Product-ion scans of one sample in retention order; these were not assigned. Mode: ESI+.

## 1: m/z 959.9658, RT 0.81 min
959.9732(1000)
957.9953(460)
953.5602(36)
859.8394(79)
827.9728(89)
825.9482(96)
713.9559(101)
674.6810(91)
579.9344(182)
514.9808(125)
333.9124(38)
209.1588(46)
198.8612(96)
175.9831(149)

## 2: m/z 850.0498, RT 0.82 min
850.0535(389)
810.0057(73)
809.0010(150)
807.9996(1000)
765.9482(33)
678.9680(33)
678.0015(43)
675.9783(98)
655.9965(35)
615.9774(34)
563.9717(103)
543.9562(109)
472.9634(31)
471.9449(46)
449.9480(31)
431.9442(38)
411.9423(46)
410.9825(32)
391.9423(32)
359.9416(41)
339.9354(42)
324.9349(34)
248.9201(73)
247.9399(30)
245.9361(49)
240.9889(32)
220.9650(28)
214.9935(43)

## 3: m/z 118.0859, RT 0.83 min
118.0856(1000)
93.0394(151)

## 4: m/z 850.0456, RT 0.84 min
850.0433(259)
810.0107(76)
808.9881(162)
808.0007(1000)
695.9646(32)
675.9870(112)
655.9794(40)
583.9765(43)
574.0022(33)
563.9720(90)
543.9599(44)
523.9460(71)
483.9669(33)
471.9851(50)
471.9520(74)
451.9441(67)
431.9351(30)
411.9275(32)
372.9442(36)
359.9463(58)
323.9140(34)
319.9349(37)
308.9761(32)
256.9697(33)
246.9207(30)
236.9613(29)
228.9786(42)
166.0277(33)

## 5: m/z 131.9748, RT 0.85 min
131.9730(1000)
90.9076(842)
90.8070(289)

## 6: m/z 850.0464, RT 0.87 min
850.0467(466)
811.0159(26)
810.0049(34)
809.0028(274)
807.9990(1000)
675.9803(101)
635.9493(51)
563.9669(74)
554.0104(26)
543.9562(78)
452.9377(27)
451.9436(49)
431.9457(63)
383.8581(27)
360.9306(48)
357.9638(26)
344.9323(26)
339.9459(30)
322.9338(26)
319.9453(36)
299.9310(41)
296.9720(27)
272.9375(32)
246.9237(42)
236.9659(32)
235.9296(38)
229.9191(26)
225.9287(26)

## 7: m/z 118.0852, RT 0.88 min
118.0858(1000)
118.0502(169)

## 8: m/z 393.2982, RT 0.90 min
393.2969(1000)
349.0398(148)
347.1882(104)
332.7890(95)
329.1877(241)
328.8604(79)
325.2102(130)
279.1680(97)
276.8926(90)
265.1389(146)
244.0690(113)
201.0103(79)
153.8510(42)
149.0206(171)

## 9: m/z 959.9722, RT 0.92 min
959.9731(1000)
957.9881(486)
956.9577(43)
949.9634(130)
825.9995(107)
788.0194(126)
726.6510(178)
712.9928(265)
677.9999(221)
651.9854(213)
640.7607(253)
601.9340(174)
599.1451(130)
525.9270(63)
522.9479(126)
465.0900(87)
424.4977(289)
340.9287(186)
323.9790(198)
320.9142(213)
92.8966(71)

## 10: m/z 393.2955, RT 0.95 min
393.2932(1000)
348.1940(168)
347.1816(71)
342.0004(38)
327.1739(69)
315.1234(117)
311.1617(105)
307.1859(120)
303.1636(143)
299.1399(107)
192.9980(149)
167.0294(31)
149.0237(229)

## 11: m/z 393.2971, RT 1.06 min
393.3016(1000)
391.2059(192)
365.1953(109)
350.1794(112)
347.1712(131)
332.9592(137)
329.1730(131)
327.1604(128)
326.2106(210)
309.1500(100)
303.1724(164)
291.8972(40)
291.1277(173)
288.9789(134)
204.0701(225)
159.0258(125)
150.0222(195)

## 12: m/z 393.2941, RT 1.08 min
393.2950(1000)
391.3406(126)
390.1976(111)
365.1884(34)
355.0529(28)
351.1836(103)
348.2977(34)
348.1941(75)
347.2354(43)
347.1731(115)
347.0446(60)
345.1832(124)
329.2032(139)
329.1624(105)
328.1548(96)
311.1764(79)
299.0818(49)
274.9240(107)
203.0368(122)
185.0039(117)
183.0280(111)
167.0297(81)
153.0183(83)
149.0338(173)
124.0783(117)

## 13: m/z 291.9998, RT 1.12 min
290.1527(140)
273.0241(248)
270.9760(224)
269.9754(184)
268.9878(180)
268.9686(224)
252.9743(736)
251.9741(1000)
250.9750(404)
233.0811(208)
224.9891(160)
222.9773(100)
209.0747(316)
208.9738(140)
207.9745(348)
176.9593(196)
151.0940(344)
136.0658(396)
127.1698(44)
85.0638(320)

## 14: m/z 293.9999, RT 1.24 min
276.9651(93)
270.0601(88)
268.9739(127)
263.0569(93)
253.0985(47)
252.9760(1000)
251.9716(333)
220.1025(129)
213.1850(150)
211.1703(194)
207.9857(305)
183.0205(129)
168.9909(176)
159.0859(256)
157.1267(194)

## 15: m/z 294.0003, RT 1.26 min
287.0414(98)
285.0330(223)
277.1318(188)
259.1696(182)
253.9774(139)
252.9779(1000)
251.9752(468)
208.9938(197)
208.0735(61)
204.0995(208)
190.1274(176)
177.0905(159)

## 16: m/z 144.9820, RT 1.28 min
144.9838(1000)
131.9637(84)
126.0922(64)
122.9721(118)
122.0471(21)
121.9652(587)

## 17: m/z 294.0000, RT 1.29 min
292.1971(118)
290.9156(115)
289.0165(91)
270.9875(192)
269.9811(94)
253.9865(83)
252.9739(1000)
251.9696(130)
237.2270(133)
235.1338(115)
233.0732(68)
228.9632(133)
227.9526(147)
212.8392(168)
207.9789(103)
181.0516(150)

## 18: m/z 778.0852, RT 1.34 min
736.0347(142)
735.9891(85)
695.0073(214)
693.9810(1000)
680.3458(43)
561.9647(219)
550.2180(94)
541.2773(142)
484.9032(88)
469.9539(125)
465.9662(177)
451.2783(60)
450.7485(182)
440.0010(100)
327.9809(140)
318.9498(97)
313.2256(80)
298.0251(140)
297.9283(120)

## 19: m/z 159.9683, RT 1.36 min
159.9677(1000)
97.9645(144)

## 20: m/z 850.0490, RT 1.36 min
850.0541(464)
810.0115(68)
809.0188(197)
808.0059(1000)
675.9808(159)
636.9814(33)
635.9724(47)
586.0035(29)
583.9826(32)
563.9596(86)
543.9698(40)
543.9464(47)
462.0059(29)
431.9552(59)
370.9732(29)
339.9635(28)
328.9653(43)
326.9726(32)
319.9417(31)
317.9585(33)
299.9291(32)
290.9290(30)
268.9250(49)
246.9173(29)
245.9387(28)
232.9254(27)
227.9345(29)
193.0818(41)

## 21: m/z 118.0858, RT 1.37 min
118.1187(115)
118.0863(1000)

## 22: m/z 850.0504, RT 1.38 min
850.0518(339)
809.9885(38)
809.0054(147)
808.0028(1000)
791.0370(30)
675.9778(198)
655.9760(51)
583.9730(48)
543.9597(79)
482.0095(36)
452.9564(36)
451.9607(33)
408.9980(35)
404.0589(37)
359.9473(37)
325.9846(28)
299.9252(61)
295.9345(35)
280.9796(32)
258.9659(31)
255.9898(31)
248.9164(34)
246.9166(42)
238.9567(31)
228.9138(41)
225.0432(29)
185.9519(43)
179.0704(35)

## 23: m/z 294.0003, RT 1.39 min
294.0039(116)
269.9841(123)
260.9255(58)
260.8856(216)
252.9745(1000)
251.9705(232)
250.9737(429)
235.0819(190)
224.9718(129)
222.9768(129)
208.9854(526)
207.9788(200)
155.1016(184)
105.0721(264)

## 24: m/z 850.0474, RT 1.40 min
850.0468(381)
810.0065(48)
809.0038(126)
808.2177(24)
808.0018(1000)
805.9977(24)
696.9820(21)
676.9827(32)
675.9738(121)
655.9672(53)
623.0557(20)
563.9714(35)
543.9589(45)
523.9507(49)
472.9340(20)
471.9643(30)
431.9423(21)
387.4427(22)
359.9732(22)
359.9497(27)
319.9346(34)
317.9439(22)
267.0101(19)
257.9473(20)
248.9182(39)
227.9175(43)
225.9327(22)
185.9487(26)

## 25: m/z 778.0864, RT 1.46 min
778.0948(286)
740.0493(70)
739.1924(35)
737.0389(41)
736.0682(106)
736.0276(305)
695.9668(47)
695.0358(100)
694.9770(104)
693.9990(1000)
693.9489(70)
687.3691(55)
583.1898(35)
562.0157(59)
561.9810(113)
541.9701(34)
501.1223(32)
470.9491(42)
407.7595(24)
337.1065(50)
317.9326(143)
317.1720(54)
307.9780(68)
285.2687(35)
255.9864(62)
219.0319(58)
202.9771(72)

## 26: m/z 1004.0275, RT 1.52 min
1000.9283(21)
976.9859(22)
946.0091(105)
944.9925(206)
943.9870(1000)
943.5017(55)
923.0212(40)
790.9942(44)
789.9774(41)
734.9084(49)
596.8311(52)
590.1061(22)
580.0579(38)
500.9603(36)
337.1012(65)
256.9674(55)

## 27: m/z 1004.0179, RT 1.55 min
1001.9568(21)
947.0203(52)
945.0037(414)
944.9272(106)
943.9922(1000)
790.0206(62)
677.9788(84)
664.8908(75)
628.9880(75)
509.9607(35)
435.9404(50)
281.9385(108)
232.0588(90)
84.9072(93)

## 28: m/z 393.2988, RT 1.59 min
393.2960(1000)
391.2762(71)
367.2140(64)
365.2200(123)
365.0942(163)
363.1755(57)
355.1467(111)
347.1807(87)
345.2002(104)
335.2677(54)
335.1773(109)
333.2398(52)
282.1839(78)
252.9976(80)
217.1876(125)
215.0343(113)
167.0310(64)
157.8889(92)
149.0235(236)
75.9569(43)

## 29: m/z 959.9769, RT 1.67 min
959.9685(1000)
957.9999(359)
957.1965(55)
898.3629(72)
895.5241(62)
868.4261(82)
825.9713(177)
791.9891(55)
789.9756(92)
769.9820(115)
693.9275(87)
601.9476(90)
565.9591(137)
559.1189(125)
518.9440(110)
496.0385(132)
468.2509(107)
449.9091(60)
420.7431(102)
398.8049(50)
339.1897(70)
257.1882(60)

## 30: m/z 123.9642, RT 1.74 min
123.9654(1000)
107.8398(78)
105.9380(186)

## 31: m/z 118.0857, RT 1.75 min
118.2658(63)
118.0868(1000)

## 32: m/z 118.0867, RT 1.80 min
118.0867(1000)
90.9477(139)

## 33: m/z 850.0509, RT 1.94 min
850.0417(384)
810.0319(40)
809.0054(226)
808.0011(1000)
695.9864(39)
676.9912(93)
675.9849(107)
675.2429(29)
655.9763(91)
583.9709(25)
573.1695(33)
563.9744(52)
543.9540(42)
523.9578(53)
500.9968(26)
344.9267(28)
341.8934(29)
339.9430(31)
328.9720(30)
319.9365(41)
299.9349(39)
288.0097(31)
254.9629(46)
245.9452(38)
231.9856(25)
226.9212(28)
175.9865(32)
161.0298(30)

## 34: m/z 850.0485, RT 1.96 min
850.0460(387)
809.0161(211)
808.0040(1000)
807.9258(27)
768.0298(34)
675.9779(165)
655.9770(65)
639.8570(35)
635.9759(34)
583.9792(38)
564.9665(45)
563.9631(44)
543.9630(36)
460.9837(29)
453.9558(51)
451.9482(43)
441.9873(27)
381.9358(30)
359.9498(28)
337.9467(72)
299.9294(27)
257.9543(28)
256.9613(26)
248.9122(48)
245.9354(66)
215.9667(27)
213.9782(26)
175.9910(32)

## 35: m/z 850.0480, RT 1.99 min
850.0521(593)
809.0079(243)
808.0023(1000)
790.9835(42)
694.0053(39)
693.9723(43)
676.9792(39)
675.9793(266)
655.9711(80)
563.9601(91)
543.9720(145)
472.9720(41)
454.9556(42)
451.9641(54)
436.9449(58)
359.9691(48)
353.9664(43)
344.9190(43)
320.9361(40)
319.9261(88)
317.9382(54)
299.9323(65)
270.9209(37)
246.9154(37)
237.9685(60)
229.9268(46)
228.9110(44)
227.9212(56)

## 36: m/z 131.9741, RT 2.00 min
131.9728(910)
121.9653(559)
113.9649(202)
112.9664(277)
86.0980(1000)

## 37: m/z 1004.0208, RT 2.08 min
1001.9328(54)
960.7796(24)
945.9904(52)
944.9990(360)
943.9881(1000)
923.0025(58)
921.9850(60)
902.9910(61)
889.5841(22)
732.8761(84)
685.7711(40)
667.0190(66)
532.5695(54)
330.8127(42)
313.0284(45)
84.0825(169)

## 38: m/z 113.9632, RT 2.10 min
114.0954(253)
113.9644(1000)
113.0268(157)

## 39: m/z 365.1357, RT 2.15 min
365.1307(1000)
363.1667(107)
347.1334(122)
343.1729(50)
342.1685(200)
339.2064(89)
326.0258(135)
322.2164(122)
245.9758(43)
241.0987(74)
225.9018(148)
225.1020(70)
193.9935(128)

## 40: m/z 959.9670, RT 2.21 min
959.9669(1000)
957.9763(336)
956.5251(78)
941.0152(240)
903.0037(124)
892.0915(95)
858.9077(134)
825.9827(131)
796.9015(124)
735.3306(148)
677.9796(117)
657.9802(78)
647.1082(131)
645.2955(180)
644.0230(117)
629.7183(99)
579.9572(251)
559.9214(117)
551.9581(152)
546.9332(117)
546.5337(74)
544.0259(113)
507.4980(170)
470.2983(191)
442.4877(322)
425.9453(208)
424.4710(283)
338.1158(191)

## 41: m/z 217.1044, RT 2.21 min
199.0909(569)
190.1368(167)
144.1105(778)
124.1201(556)
113.9650(1000)
106.0371(792)
97.0638(848)

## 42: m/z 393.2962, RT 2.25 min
393.2977(1000)
368.8570(38)
365.1966(55)
353.1275(92)
347.1887(171)
342.0540(42)
321.0905(66)
314.1523(73)
303.1777(126)
292.1108(107)
281.0563(144)
264.0634(130)
262.1406(61)
238.0225(31)

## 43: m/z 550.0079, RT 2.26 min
528.9521(401)
527.5056(1000)
515.2052(272)
454.9491(299)
421.9708(238)
393.2981(122)
371.1898(245)
342.9126(286)
337.1117(292)
321.9309(428)
321.1134(326)
320.9129(483)
319.0392(204)
308.9594(326)
297.9601(204)
295.9658(259)
271.2594(238)
247.9381(408)
238.9623(286)
228.9067(395)
224.0987(286)
217.9656(415)
216.9519(354)
207.1150(374)
182.9502(265)
180.9156(184)
133.9670(449)
95.0074(476)

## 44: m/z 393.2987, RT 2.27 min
393.3036(1000)
391.1602(85)
389.2482(69)
371.1980(121)
368.9787(85)
365.1980(96)
359.2516(154)
345.1934(123)
329.1635(195)
316.1691(83)
301.0189(133)
149.0308(127)

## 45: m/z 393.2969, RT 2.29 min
393.2969(1000)
391.4356(41)
391.0516(119)
389.2089(112)
370.2130(73)
369.1609(115)
365.1933(71)
352.1952(57)
347.1711(115)
346.2124(101)
331.2128(112)
330.9257(87)
327.1691(179)
303.9407(69)
298.1628(41)
292.9315(83)
265.0797(147)
256.1556(117)
211.9753(115)
203.8784(32)
168.0443(133)
167.0304(110)
150.0360(99)

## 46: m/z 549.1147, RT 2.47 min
281.0878(58)
280.0932(154)
279.0901(1000)
213.1104(11)
205.0415(18)
204.0438(120)
186.0323(45)
156.0100(19)

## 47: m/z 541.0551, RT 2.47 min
273.0260(97)
272.0331(121)
271.0314(1000)
158.0063(11)
157.0166(21)
156.0119(181)
108.0435(14)

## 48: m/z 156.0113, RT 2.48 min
156.0133(1000)
139.0740(121)
111.0929(179)
110.0593(259)
108.0453(548)
108.0142(90)
92.0481(538)

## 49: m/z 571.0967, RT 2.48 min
319.0813(10)
303.0711(50)
302.0764(135)
301.0718(1000)
301.0125(15)
294.0144(37)
293.0138(145)
271.0417(17)

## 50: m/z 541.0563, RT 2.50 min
510.4967(88)
508.0169(78)
499.1715(44)
495.2617(28)
442.0008(78)
421.2181(79)
403.1476(46)
393.3319(79)
378.9418(65)
363.0133(83)
332.1908(36)
326.9830(50)
321.9458(73)
315.0938(51)
302.9327(88)
273.0236(74)
272.0280(100)
271.0319(1000)
269.9363(60)
249.9188(29)
248.9208(69)
247.9245(60)
227.9271(78)
205.9803(86)
177.9738(50)
156.0156(67)
150.9624(117)
116.0237(68)

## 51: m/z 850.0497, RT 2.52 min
850.0404(322)
810.0319(29)
809.0007(218)
807.9946(1000)
807.7429(25)
675.9700(184)
655.9547(38)
563.9557(59)
543.9583(76)
491.9619(22)
470.9365(29)
391.9353(30)
350.0033(38)
337.9331(23)
328.9655(23)
321.9321(24)
320.9807(24)
319.9235(74)
299.9304(61)
290.9693(24)
248.9148(41)
246.9420(30)
236.9557(70)
232.9178(37)
229.9252(25)
228.9082(30)
175.0050(33)
154.9991(22)

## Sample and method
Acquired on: maXis
Preparation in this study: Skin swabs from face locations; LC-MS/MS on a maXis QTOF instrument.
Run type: pooled QC
Study: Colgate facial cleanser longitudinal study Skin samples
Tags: Facial cleanser, skin, temporal
Repository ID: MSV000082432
